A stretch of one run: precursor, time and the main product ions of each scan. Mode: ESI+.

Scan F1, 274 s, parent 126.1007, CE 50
Big peaks (>33%) at m/z 126.1009.
Mid-size peaks (8-33%) at m/z 52.1250, 109.0744.
Small peaks (<8%) at m/z 49.8735, 65.4121.

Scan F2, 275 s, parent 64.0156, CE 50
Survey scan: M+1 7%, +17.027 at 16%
Big peaks (>33%) at m/z 40.8486, 43.4171, 43.4197, 57.7818.

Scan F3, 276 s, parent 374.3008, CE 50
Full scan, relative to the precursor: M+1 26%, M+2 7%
Big peaks (>33%) at m/z 94.9966, 202.8062, 216.8146, 254.8707, 289.0706.

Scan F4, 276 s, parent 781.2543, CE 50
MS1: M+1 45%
Big peaks (>33%) at m/z 497.1423, 498.1491, 557.1620, 616.1747.
Mid-size peaks (8-33%) at m/z 483.1241.
Small peaks (<8%) at m/z 191.9822, 195.8925, 659.4532.

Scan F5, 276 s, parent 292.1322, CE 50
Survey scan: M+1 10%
Big peaks (>33%) at m/z 60.0808, 74.0334, 146.8652, 190.1759, 255.3181.

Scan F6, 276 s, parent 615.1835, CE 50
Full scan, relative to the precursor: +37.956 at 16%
Big peaks (>33%) at m/z 496.1521, 497.1561, 556.1707, 615.1839.
Mid-size peaks (8-33%) at m/z 150.9928.

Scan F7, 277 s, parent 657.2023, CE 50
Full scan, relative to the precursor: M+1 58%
Big peaks (>33%) at m/z 91.7472, 101.5983, 106.6562, 112.9193, 249.2441, 333.1322.

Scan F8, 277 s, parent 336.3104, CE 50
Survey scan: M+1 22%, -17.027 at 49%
Big peaks (>33%) at m/z 70.0360, 89.0596, 103.9323, 186.0179.

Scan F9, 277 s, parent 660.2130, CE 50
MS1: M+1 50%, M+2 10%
Big peaks (>33%) at m/z 498.1519, 557.1636, 616.1782.
Mid-size peaks (8-33%) at m/z 141.1828, 172.0480, 383.0875, 413.1927, 483.1339, 497.1423.

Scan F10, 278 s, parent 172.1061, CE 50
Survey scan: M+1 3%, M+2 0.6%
Big peaks (>33%) at m/z 126.1008.
Mid-size peaks (8-33%) at m/z 109.0744.
Small peaks (<8%) at m/z 67.0543, 99.0901, 113.0694, 137.0690, 172.1057.

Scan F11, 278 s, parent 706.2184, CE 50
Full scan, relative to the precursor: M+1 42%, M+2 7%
Big peaks (>33%) at m/z 77.9188, 209.7868, 498.1492, 557.1672, 616.1741.

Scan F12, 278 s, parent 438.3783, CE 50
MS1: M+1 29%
Big peaks (>33%) at m/z 59.4653, 71.1723, 133.0866, 153.1526, 202.0697.

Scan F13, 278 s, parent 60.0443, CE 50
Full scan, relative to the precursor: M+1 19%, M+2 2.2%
Big peaks (>33%) at m/z 43.0178, 60.0443.
Small peaks (<8%) at m/z 42.0338.

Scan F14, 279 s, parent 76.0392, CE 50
Big peaks (>33%) at m/z 59.0730, 76.0395.

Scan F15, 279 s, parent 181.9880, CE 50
Big peaks (>33%) at m/z 71.4889, 106.2557, 130.0708.

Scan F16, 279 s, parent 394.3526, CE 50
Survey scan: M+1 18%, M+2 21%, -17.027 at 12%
Big peaks (>33%) at m/z 65.9949, 168.8351, 190.7915, 195.2183, 281.2789, 394.3479.

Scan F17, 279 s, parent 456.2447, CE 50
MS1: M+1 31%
Big peaks (>33%) at m/z 110.0713.
Mid-size peaks (8-33%) at m/z 50.4772, 62.1351, 259.7748, 263.5267.

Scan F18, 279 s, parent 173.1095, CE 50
Big peaks (>33%) at m/z 126.1011, 127.1047.
Mid-size peaks (8-33%) at m/z 43.8440, 50.8676, 125.6505, 140.8405.

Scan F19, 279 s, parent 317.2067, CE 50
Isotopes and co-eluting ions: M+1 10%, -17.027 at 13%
Big peaks (>33%) at m/z 214.1442.
Mid-size peaks (8-33%) at m/z 60.8136, 64.5344, 115.0518, 133.1573, 211.7408, 223.3627.

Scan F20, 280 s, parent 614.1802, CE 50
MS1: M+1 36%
Big peaks (>33%) at m/z 495.1470, 496.1540, 555.1667, 614.1799.
Mid-size peaks (8-33%) at m/z 481.1346, 555.2642.
Small peaks (<8%) at m/z 82.0959, 106.8840, 252.0204, 367.2800, 466.1030, 496.2401.

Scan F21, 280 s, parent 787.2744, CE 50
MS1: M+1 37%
Big peaks (>33%) at m/z 498.1456, 557.1611, 616.1783.
Mid-size peaks (8-33%) at m/z 94.0981, 152.8671, 422.5139, 483.1239, 497.1399, 561.3757.

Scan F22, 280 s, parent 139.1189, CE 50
Big peaks (>33%) at m/z 92.1101.
Mid-size peaks (8-33%) at m/z 47.0532.
Small peaks (<8%) at m/z 67.8959, 95.0115, 95.0247, 121.0396.

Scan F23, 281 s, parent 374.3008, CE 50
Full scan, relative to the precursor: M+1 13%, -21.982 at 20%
Big peaks (>33%) at m/z 96.7132, 100.5467, 104.9049.

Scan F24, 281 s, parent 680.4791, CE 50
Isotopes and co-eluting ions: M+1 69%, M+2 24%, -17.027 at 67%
Big peaks (>33%) at m/z 173.2034, 203.2261, 231.8808, 505.7765, 507.9088, 658.2209.

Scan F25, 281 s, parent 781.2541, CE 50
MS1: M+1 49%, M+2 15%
Big peaks (>33%) at m/z 497.1407, 498.1497, 557.1628, 616.1756.
Mid-size peaks (8-33%) at m/z 483.1264.
Small peaks (<8%) at m/z 468.1035, 469.1151, 482.1200.

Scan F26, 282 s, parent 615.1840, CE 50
Big peaks (>33%) at m/z 496.1498, 497.1570, 556.1684, 615.1835.
Mid-size peaks (8-33%) at m/z 65.0960, 482.1433, 498.1453, 557.1617.

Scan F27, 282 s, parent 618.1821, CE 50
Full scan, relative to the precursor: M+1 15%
Big peaks (>33%) at m/z 500.1500, 501.1409, 560.1647.
Mid-size peaks (8-33%) at m/z 419.3208, 499.1532.

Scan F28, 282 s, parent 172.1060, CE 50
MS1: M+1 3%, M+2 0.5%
Big peaks (>33%) at m/z 126.1007.
Mid-size peaks (8-33%) at m/z 109.0742.
Small peaks (<8%) at m/z 137.0693, 172.1064.

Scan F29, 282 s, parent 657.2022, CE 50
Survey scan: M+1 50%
Big peaks (>33%) at m/z 219.1489, 228.4313, 321.3908.

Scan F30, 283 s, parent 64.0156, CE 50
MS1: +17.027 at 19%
Big peaks (>33%) at m/z 40.1525, 42.7926, 42.9066, 43.0638, 43.3194, 43.7671, 44.9427, 45.2012, 46.7816, 47.4548, 47.5055, 47.9551, 47.9873, 48.5323, 49.2592, 51.2107, 51.5339, 52.9473, 57.4441, 58.0807, 58.4536, 59.9358, 59.9403, 61.2958.

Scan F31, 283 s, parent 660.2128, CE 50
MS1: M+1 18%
Big peaks (>33%) at m/z 498.1562, 557.1616, 616.1762.
Mid-size peaks (8-33%) at m/z 497.1423.

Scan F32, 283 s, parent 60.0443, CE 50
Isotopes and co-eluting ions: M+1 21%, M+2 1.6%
Big peaks (>33%) at m/z 43.0178, 60.0443.
Small peaks (<8%) at m/z 42.0338.

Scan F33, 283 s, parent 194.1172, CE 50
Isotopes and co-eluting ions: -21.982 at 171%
Big peaks (>33%) at m/z 135.0443, 194.1177.
Mid-size peaks (8-33%) at m/z 45.7377, 51.2355, 53.9277, 94.5175, 102.4297.

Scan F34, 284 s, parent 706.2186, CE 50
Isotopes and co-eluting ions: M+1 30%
Big peaks (>33%) at m/z 497.1344, 498.1581, 518.0150, 557.1588, 616.1754.

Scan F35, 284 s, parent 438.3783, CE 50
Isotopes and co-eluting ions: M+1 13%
Big peaks (>33%) at m/z 51.4492, 89.0601, 104.6479, 136.2571, 229.9362.

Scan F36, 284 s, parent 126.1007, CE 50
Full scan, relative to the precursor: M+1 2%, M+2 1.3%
Big peaks (>33%) at m/z 109.0742, 126.1008.
Small peaks (<8%) at m/z 97.0744, 99.0898.

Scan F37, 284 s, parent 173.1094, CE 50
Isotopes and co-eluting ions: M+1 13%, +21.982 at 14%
Big peaks (>33%) at m/z 126.1007, 127.1047.
Mid-size peaks (8-33%) at m/z 54.8931, 110.0784, 147.9659.

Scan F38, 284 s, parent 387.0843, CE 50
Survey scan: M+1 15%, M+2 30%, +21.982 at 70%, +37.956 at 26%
Big peaks (>33%) at m/z 157.9644, 176.0003, 177.0075, 183.7878, 223.0130, 379.4320.

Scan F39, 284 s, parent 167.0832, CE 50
Big peaks (>33%) at m/z 121.0842.
Mid-size peaks (8-33%) at m/z 104.0574, 120.0807.
Small peaks (<8%) at m/z 94.0733, 108.0526, 132.0526.

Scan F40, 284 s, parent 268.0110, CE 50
Big peaks (>33%) at m/z 136.0622.
Mid-size peaks (8-33%) at m/z 55.4804, 62.4117, 89.4604, 93.4888, 102.7177.

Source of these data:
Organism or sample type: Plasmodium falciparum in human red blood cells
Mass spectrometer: Thermo Orbitrap Exploris 240
Treatment: vehicle (DMSO)
Strain: PfD7-GFP
Health: infected
Time: 8 h
Material: red blood cells
Sample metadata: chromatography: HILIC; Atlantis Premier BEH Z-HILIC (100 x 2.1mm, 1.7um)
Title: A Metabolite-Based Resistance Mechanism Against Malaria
